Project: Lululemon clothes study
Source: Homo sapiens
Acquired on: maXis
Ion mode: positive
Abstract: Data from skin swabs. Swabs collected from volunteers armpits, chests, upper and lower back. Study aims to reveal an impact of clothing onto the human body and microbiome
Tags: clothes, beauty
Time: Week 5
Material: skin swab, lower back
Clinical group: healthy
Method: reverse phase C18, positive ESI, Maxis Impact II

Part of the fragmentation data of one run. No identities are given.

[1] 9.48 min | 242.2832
85.0986 ... 27, 242.2850 ... 100

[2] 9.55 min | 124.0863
123.0631 ... 7, 123.0900 ... 9, 123.9572 ... 5, 124.0349 ... 15, 124.0860 ... 100

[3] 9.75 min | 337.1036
101.0560 ... 10, 106.9656 ... 7, 135.0833 ... 5, 167.8250 ... 6, 184.8941 ... 9
221.0732 ... 6, 238.1225 ... 4, 266.8435 ... 7, 278.0719 ... 4, 278.8163 ... 6
318.1874 ... 8, 335.1753 ... 6, 335.3102 ... 9, 337.1068 ... 100

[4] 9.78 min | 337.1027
90.9728 ... 8, 184.8859 ... 11, 268.1626 ... 5, 280.8016 ... 5, 308.1122 ... 6
320.3044 ... 7, 321.1104 ... 7, 335.2007 ... 9, 335.2809 ... 5, 337.1052 ... 100

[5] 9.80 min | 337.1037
158.9293 ... 4, 218.9138 ... 4, 223.0763 ... 4, 268.9686 ... 4, 316.9415 ... 6
335.2184 ... 3, 337.1054 ... 100

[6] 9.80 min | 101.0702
101.0705 ... 100

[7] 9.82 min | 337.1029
184.8857 ... 5, 217.0643 ... 7, 318.9691 ... 9, 321.1887 ... 5, 335.1786 ... 6
335.2552 ... 6, 337.1046 ... 100

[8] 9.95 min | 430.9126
90.9784 ... 33, 158.9650 ... 18, 202.0976 ... 13, 226.9149 ... 18, 226.9526 ... 100
227.9499 ... 17, 300.8834 ... 12, 362.9361 ... 16, 363.9269 ... 13, 369.8125 ... 27
387.2547 ... 15, 416.2492 ... 15, 429.2841 ... 15, 429.3294 ... 14

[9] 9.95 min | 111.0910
108.9330 ... 20, 111.0917 ... 100

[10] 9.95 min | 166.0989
125.0863 ... 100

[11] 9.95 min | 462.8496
90.9745 ... 43, 91.0048 ... 23, 120.9866 ... 22, 158.9627 ... 84, 159.9675 ... 22
190.9182 ... 14, 192.0618 ... 18, 226.9498 ... 100, 257.0225 ... 17, 294.8651 ... 19
322.9536 ... 13, 337.1131 ... 16, 365.1360 ... 15, 396.0909 ... 16, 404.2495 ... 15
419.8732 ... 25, 430.9095 ... 12, 461.1109 ... 22

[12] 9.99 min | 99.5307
74.9423 ... 29, 79.0183 ... 38, 83.0843 ... 31, 86.9382 ... 22, 86.9958 ... 43
88.0073 ... 39, 88.0236 ... 100, 91.0295 ... 35, 97.0094 ... 79, 97.0286 ... 51
97.9922 ... 35
